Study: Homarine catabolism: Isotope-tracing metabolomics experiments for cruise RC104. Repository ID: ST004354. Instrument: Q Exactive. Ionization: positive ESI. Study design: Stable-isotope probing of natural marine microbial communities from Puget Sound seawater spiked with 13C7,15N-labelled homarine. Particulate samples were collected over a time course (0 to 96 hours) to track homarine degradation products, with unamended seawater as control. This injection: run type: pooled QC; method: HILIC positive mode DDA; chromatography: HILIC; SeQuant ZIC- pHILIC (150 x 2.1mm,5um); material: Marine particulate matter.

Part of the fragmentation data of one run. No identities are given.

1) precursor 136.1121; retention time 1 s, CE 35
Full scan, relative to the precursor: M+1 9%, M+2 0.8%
mz_array = [136.112, 121.089]
intensity_array = [100, 2]

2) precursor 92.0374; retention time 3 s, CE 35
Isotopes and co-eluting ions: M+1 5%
mz_array = [92.037, 85.929, 65.027, 56.022, 53.021, 52.019]
intensity_array = [15, 7, 25, 7, 7, 100]

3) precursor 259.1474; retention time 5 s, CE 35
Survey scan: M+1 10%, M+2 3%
mz_array = [231.174, 217.159, 213.164, 199.148, 189.164, 173.133, 161.132, 161.096, 104.076, 67.013, 66.880, 57.071]
intensity_array = [76, 100, 67, 40, 76, 53, 33, 33, 38, 35, 35, 52]

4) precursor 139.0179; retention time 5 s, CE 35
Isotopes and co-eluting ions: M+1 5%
mz_array = [121.040, 116.152, 65.898, 58.053, 56.966]
intensity_array = [48, 21, 22, 31, 100]

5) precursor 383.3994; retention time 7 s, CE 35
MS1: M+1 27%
mz_array = [379.892, 346.732, 313.175, 193.133, 173.910, 148.826, 128.954, 128.143, 125.021, 123.875, 121.156, 105.116, 82.894]
intensity_array = [18, 15, 31, 100, 14, 15, 55, 15, 14, 15, 17, 15, 17]

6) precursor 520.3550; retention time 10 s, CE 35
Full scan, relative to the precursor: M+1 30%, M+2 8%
mz_array = [475.296, 419.234, 363.171, 307.109, 272.329, 251.047, 136.164, 131.922, 113.863, 110.117, 92.088]
intensity_array = [54, 65, 100, 55, 31, 96, 32, 29, 24, 28, 26]

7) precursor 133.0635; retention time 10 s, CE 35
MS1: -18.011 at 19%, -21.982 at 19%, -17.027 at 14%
mz_array = [133.064, 88.022]
intensity_array = [100, 90]

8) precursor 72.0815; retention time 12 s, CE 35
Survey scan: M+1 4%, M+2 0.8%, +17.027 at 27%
mz_array = [72.081, 57.058, 56.050, 55.055, 53.039]
intensity_array = [100, 6, 1, 21, 1]

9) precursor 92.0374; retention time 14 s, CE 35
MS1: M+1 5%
mz_array = [92.037, 79.107, 65.027, 64.030, 52.019]
intensity_array = [11, 8, 20, 8, 100]

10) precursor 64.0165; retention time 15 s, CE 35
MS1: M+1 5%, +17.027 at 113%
mz_array = [64.019, 59.885]
intensity_array = [100, 67]

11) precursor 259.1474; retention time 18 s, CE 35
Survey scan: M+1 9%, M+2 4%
mz_array = [231.174, 217.159, 189.164, 161.096, 159.915, 137.819, 109.978, 83.042, 83.017, 57.071]
intensity_array = [53, 100, 56, 41, 41, 32, 33, 35, 32, 50]

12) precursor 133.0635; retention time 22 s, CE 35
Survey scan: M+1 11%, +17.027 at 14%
mz_array = [133.064, 103.135]
intensity_array = [100, 70]

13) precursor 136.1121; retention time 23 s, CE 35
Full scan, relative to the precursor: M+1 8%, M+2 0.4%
mz_array = [136.112, 121.089]
intensity_array = [100, 2]

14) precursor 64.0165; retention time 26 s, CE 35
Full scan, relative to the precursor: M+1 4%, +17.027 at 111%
mz_array = [64.019]
intensity_array = [100]

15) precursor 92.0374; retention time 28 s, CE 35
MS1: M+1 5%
mz_array = [92.038, 89.358, 75.860, 75.852, 75.793, 72.658, 70.614, 69.669, 67.754, 65.027, 52.019]
intensity_array = [9, 7, 6, 8, 7, 6, 6, 7, 5, 22, 100]

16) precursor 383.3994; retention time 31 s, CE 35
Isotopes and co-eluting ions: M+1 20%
mz_array = [313.174, 219.063, 213.196, 194.932, 193.868, 193.133, 145.075, 128.954, 100.992, 62.982]
intensity_array = [23, 13, 16, 16, 17, 100, 14, 49, 15, 19]

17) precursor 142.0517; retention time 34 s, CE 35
mz_array = [124.112, 123.631, 99.726, 99.722, 93.227, 75.846, 71.319, 62.103, 58.179, 54.212]
intensity_array = [100, 79, 68, 78, 72, 70, 75, 65, 83, 65]

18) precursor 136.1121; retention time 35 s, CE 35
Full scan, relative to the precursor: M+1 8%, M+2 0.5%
mz_array = [136.112, 121.089]
intensity_array = [100, 2]

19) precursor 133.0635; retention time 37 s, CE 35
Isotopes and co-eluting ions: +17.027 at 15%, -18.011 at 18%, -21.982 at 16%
mz_array = [123.627, 113.774, 98.293]
intensity_array = [99, 90, 100]

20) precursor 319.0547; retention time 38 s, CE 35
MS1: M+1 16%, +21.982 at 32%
mz_array = [234.077, 164.091, 144.993, 128.954, 112.074, 95.086, 91.072, 75.896]
intensity_array = [100, 3, 30, 12, 7, 4, 5, 4]

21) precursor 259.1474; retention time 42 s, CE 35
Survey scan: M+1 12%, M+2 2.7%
mz_array = [231.174, 229.938, 229.845, 217.159, 189.127, 180.844, 175.112, 171.117, 150.961, 137.071, 117.863, 112.847, 87.022, 83.086, 83.054, 72.883]
intensity_array = [45, 23, 27, 100, 36, 26, 40, 32, 26, 25, 26, 26, 26, 24, 24, 26]

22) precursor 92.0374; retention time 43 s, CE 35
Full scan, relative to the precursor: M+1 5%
mz_array = [92.037, 66.022, 65.027, 55.932, 53.903, 52.019]
intensity_array = [16, 7, 21, 5, 5, 100]

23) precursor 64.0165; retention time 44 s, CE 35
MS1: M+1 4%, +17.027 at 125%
mz_array = [57.199]
intensity_array = [100]

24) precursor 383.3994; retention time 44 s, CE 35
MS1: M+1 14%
mz_array = [378.347, 313.176, 301.995, 271.758, 240.809, 217.872, 217.860, 193.133, 145.086, 128.953, 59.014]
intensity_array = [13, 29, 14, 13, 13, 56, 21, 100, 12, 43, 13]

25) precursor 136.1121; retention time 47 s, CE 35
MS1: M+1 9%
mz_array = [136.112, 121.089]
intensity_array = [100, 2]

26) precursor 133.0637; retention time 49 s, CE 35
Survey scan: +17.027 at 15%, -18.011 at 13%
mz_array = [123.610, 119.578, 111.222, 110.677, 109.949, 72.673, 64.192, 61.808, 60.104, 53.877]
intensity_array = [95, 93, 84, 89, 89, 100, 91, 85, 96, 91]

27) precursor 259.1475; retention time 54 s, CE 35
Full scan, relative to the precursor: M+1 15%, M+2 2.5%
mz_array = [241.159, 231.174, 228.219, 217.159, 213.163, 203.180, 191.914, 189.164, 175.112, 171.117, 161.133, 147.116, 75.089, 57.071]
intensity_array = [39, 63, 40, 100, 41, 49, 49, 56, 61, 75, 50, 48, 40, 44]

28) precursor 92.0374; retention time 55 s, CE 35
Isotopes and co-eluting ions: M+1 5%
mz_array = [92.037, 82.889, 66.022, 65.027, 61.088, 53.069, 52.019]
intensity_array = [17, 8, 7, 27, 7, 8, 100]

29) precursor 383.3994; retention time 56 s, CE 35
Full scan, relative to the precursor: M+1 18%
mz_array = [365.208, 335.757, 313.176, 307.666, 302.000, 244.895, 217.783, 193.133, 191.109, 179.117, 159.109, 138.999, 128.954, 127.162, 125.070, 115.914, 111.085, 99.915, 66.930]
intensity_array = [28, 17, 42, 17, 20, 16, 96, 100, 16, 17, 18, 19, 85, 16, 15, 15, 15, 17, 15]

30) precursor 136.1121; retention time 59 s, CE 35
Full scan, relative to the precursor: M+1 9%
mz_array = [136.112, 121.089]
intensity_array = [100, 2]
